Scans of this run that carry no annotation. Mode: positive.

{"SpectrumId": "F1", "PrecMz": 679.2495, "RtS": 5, "data": [[337.106, 55], [338.111, 13], [365.137, 100], [366.140, 26]]}

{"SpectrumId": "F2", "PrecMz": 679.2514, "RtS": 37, "data": [[337.106, 48], [338.109, 13], [365.137, 100], [366.140, 26], [367.144, 4]]}

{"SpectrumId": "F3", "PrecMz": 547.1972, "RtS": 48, "data": [[233.078, 17], [337.104, 100], [338.109, 17]]}

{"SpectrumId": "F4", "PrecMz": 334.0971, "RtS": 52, "data": [[105.035, 24], [149.061, 100], [150.067, 6], [215.025, 5]]}

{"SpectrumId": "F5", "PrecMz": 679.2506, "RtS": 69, "data": [[337.106, 51], [338.110, 12], [365.137, 100], [366.141, 21]]}

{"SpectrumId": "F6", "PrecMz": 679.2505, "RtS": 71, "data": [[337.104, 48], [338.109, 9], [365.136, 100], [366.140, 19]]}

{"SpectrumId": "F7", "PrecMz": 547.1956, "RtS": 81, "data": [[233.081, 10], [337.106, 100], [338.112, 20], [339.115, 4]]}

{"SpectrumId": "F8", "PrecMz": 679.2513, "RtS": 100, "data": [[337.105, 48], [338.110, 10], [365.137, 100], [366.139, 20], [367.145, 3]]}

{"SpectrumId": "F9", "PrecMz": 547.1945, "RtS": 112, "data": [[233.080, 15], [337.106, 100], [338.110, 20]]}

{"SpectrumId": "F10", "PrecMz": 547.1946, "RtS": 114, "data": [[233.080, 10], [337.106, 100], [338.110, 18], [339.112, 3]]}

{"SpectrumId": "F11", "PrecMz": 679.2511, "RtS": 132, "data": [[337.106, 50], [338.107, 9], [365.136, 100], [366.140, 18]]}

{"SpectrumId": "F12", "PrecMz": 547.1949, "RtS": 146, "data": [[233.080, 23], [337.107, 100], [338.110, 24]]}

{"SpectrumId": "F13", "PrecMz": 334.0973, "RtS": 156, "data": [[105.035, 26], [149.061, 100], [150.064, 13], [215.024, 8]]}

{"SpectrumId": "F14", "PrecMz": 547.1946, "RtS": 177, "data": [[233.079, 15], [285.065, 3], [337.106, 100], [338.109, 22], [339.110, 4]]}

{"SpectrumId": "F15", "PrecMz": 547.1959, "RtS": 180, "data": [[215.025, 3], [233.080, 17], [337.105, 100], [338.108, 19], [339.113, 3]]}

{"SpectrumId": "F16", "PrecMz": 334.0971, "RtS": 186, "data": [[105.034, 30], [149.061, 100], [150.065, 13], [179.004, 4], [197.014, 4], [215.024, 8]]}

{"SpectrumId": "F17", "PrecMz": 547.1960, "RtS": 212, "data": [[149.059, 4], [233.079, 15], [234.086, 3], [337.106, 100], [338.111, 23], [339.115, 4]]}

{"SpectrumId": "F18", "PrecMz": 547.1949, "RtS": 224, "data": [[233.080, 12], [337.105, 100], [338.108, 20], [339.113, 4]]}

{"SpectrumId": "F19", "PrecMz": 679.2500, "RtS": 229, "data": [[337.107, 39], [338.107, 10], [365.137, 100], [366.142, 20], [367.147, 4]]}

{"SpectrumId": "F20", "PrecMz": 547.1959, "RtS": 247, "data": [[233.078, 17], [337.105, 100], [338.111, 26], [339.112, 5], [407.056, 3]]}

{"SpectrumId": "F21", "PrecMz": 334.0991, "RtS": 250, "data": [[105.035, 20], [149.061, 100], [150.064, 8], [197.014, 4], [215.025, 4]]}

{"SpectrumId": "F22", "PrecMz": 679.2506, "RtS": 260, "data": [[337.107, 50], [338.108, 14], [365.138, 100], [366.142, 25]]}

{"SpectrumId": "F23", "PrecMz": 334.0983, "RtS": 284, "data": [[105.034, 30], [149.061, 100], [150.065, 8], [197.011, 4], [215.025, 5]]}

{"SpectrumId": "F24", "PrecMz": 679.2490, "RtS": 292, "data": [[337.105, 52], [338.111, 9], [365.137, 100], [366.142, 24], [367.138, 3]]}

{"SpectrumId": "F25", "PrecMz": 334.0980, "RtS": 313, "data": [[105.035, 29], [106.039, 4], [149.061, 100], [150.064, 10], [215.023, 5]]}

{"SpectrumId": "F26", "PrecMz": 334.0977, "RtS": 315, "data": [[105.035, 22], [149.060, 100], [150.064, 11], [197.009, 3], [215.025, 5]]}

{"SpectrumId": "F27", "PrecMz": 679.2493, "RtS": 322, "data": [[337.106, 46], [338.108, 12], [365.136, 100], [366.141, 22]]}

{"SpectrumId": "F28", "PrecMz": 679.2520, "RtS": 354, "data": [[337.107, 47], [338.108, 12], [365.138, 100], [366.144, 26]]}

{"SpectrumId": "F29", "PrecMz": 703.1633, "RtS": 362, "data": [[149.061, 8], [215.024, 5], [285.069, 10], [389.047, 20], [407.057, 100], [408.061, 18], [409.055, 33], [410.056, 5], [411.059, 4], [425.064, 3]]}

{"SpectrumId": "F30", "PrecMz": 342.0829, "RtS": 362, "data": [[105.035, 100], [149.061, 14], [150.990, 5], [163.077, 89], [164.082, 6], [283.029, 9], [285.065, 5]]}

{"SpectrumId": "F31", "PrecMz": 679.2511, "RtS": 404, "data": [[337.105, 51], [338.109, 12], [365.137, 100], [366.140, 22]]}

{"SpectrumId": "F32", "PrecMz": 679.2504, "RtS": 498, "data": [[337.106, 50], [338.110, 10], [365.138, 100], [366.142, 23], [367.140, 3]]}

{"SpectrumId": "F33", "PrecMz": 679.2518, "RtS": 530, "data": [[337.106, 51], [338.106, 11], [365.137, 100], [366.141, 21]]}

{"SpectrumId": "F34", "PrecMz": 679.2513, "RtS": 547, "data": [[337.106, 52], [338.111, 11], [364.357, 7], [365.137, 100], [366.142, 21], [367.145, 4], [381.390, 23], [382.391, 6], [645.631, 24], [646.633, 7], [647.632, 3], [663.638, 3], [677.413, 3]]}

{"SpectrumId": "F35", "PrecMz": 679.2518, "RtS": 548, "data": [[337.106, 46], [338.108, 13], [365.136, 100], [366.140, 22], [381.387, 17], [382.391, 4], [645.636, 15], [646.629, 5]]}

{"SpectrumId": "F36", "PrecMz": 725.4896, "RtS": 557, "data": [[261.143, 6], [337.105, 12], [723.598, 6], [725.499, 100]]}

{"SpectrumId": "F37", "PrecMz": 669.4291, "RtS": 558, "data": [[337.105, 8], [646.429, 7], [646.927, 5], [667.408, 11], [669.428, 100]]}

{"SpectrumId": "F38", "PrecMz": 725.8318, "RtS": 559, "data": [[115.077, 7], [157.123, 7], [337.107, 13], [438.286, 6], [467.302, 5], [725.830, 100]]}

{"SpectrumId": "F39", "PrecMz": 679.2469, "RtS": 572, "data": [[337.106, 49], [338.105, 6], [365.136, 100], [366.143, 26], [367.142, 6], [645.629, 3], [677.403, 9]]}

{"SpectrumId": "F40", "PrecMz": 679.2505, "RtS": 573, "data": [[337.105, 61], [338.113, 15], [365.138, 100], [366.142, 28], [367.143, 6], [677.410, 9]]}

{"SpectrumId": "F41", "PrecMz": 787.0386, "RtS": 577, "data": [[337.102, 11], [785.534, 20], [787.037, 100]]}

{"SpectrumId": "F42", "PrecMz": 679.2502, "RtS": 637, "data": [[290.877, 4], [337.105, 47], [338.109, 7], [365.137, 100], [366.140, 22], [367.143, 4], [677.410, 12]]}

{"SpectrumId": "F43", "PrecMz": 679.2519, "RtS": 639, "data": [[288.881, 8], [337.106, 36], [338.109, 6], [365.137, 100], [366.138, 21], [677.415, 12]]}

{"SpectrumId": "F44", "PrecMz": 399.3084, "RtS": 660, "data": [[115.965, 11], [396.420, 7], [399.310, 100]]}

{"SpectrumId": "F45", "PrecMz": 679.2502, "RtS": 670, "data": [[272.870, 5], [288.880, 6], [337.108, 65], [338.113, 13], [365.136, 100], [366.142, 29], [367.146, 6], [677.406, 7]]}

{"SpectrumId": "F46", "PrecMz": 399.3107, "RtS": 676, "data": [[344.657, 6], [352.681, 14], [353.175, 7], [353.669, 6], [399.309, 100]]}

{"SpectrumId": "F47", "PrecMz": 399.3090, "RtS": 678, "data": [[115.964, 7], [116.973, 5], [133.977, 7], [352.679, 13], [353.180, 5], [397.297, 7], [399.309, 100]]}

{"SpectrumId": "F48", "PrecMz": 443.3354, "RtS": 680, "data": [[259.035, 6], [352.684, 34], [353.182, 9], [353.678, 12], [389.167, 9], [399.233, 8], [441.330, 5], [443.335, 100]]}

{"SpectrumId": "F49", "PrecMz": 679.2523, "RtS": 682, "data": [[270.870, 4], [288.878, 8], [337.105, 49], [338.111, 10], [365.137, 100], [366.142, 35], [677.414, 7]]}

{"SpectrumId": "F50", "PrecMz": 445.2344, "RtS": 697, "data": [[115.965, 8], [179.069, 8], [259.042, 9], [333.112, 9], [389.170, 5], [399.237, 15], [443.334, 100]]}

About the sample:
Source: Homo sapiens
Instrument: maXis
Preparation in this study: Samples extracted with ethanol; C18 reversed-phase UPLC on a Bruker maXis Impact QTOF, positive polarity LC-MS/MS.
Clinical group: healthy late preterm infant
Material: skin swab
Method: C18 RP-UPLC maXis Impact positive mode
Keywords: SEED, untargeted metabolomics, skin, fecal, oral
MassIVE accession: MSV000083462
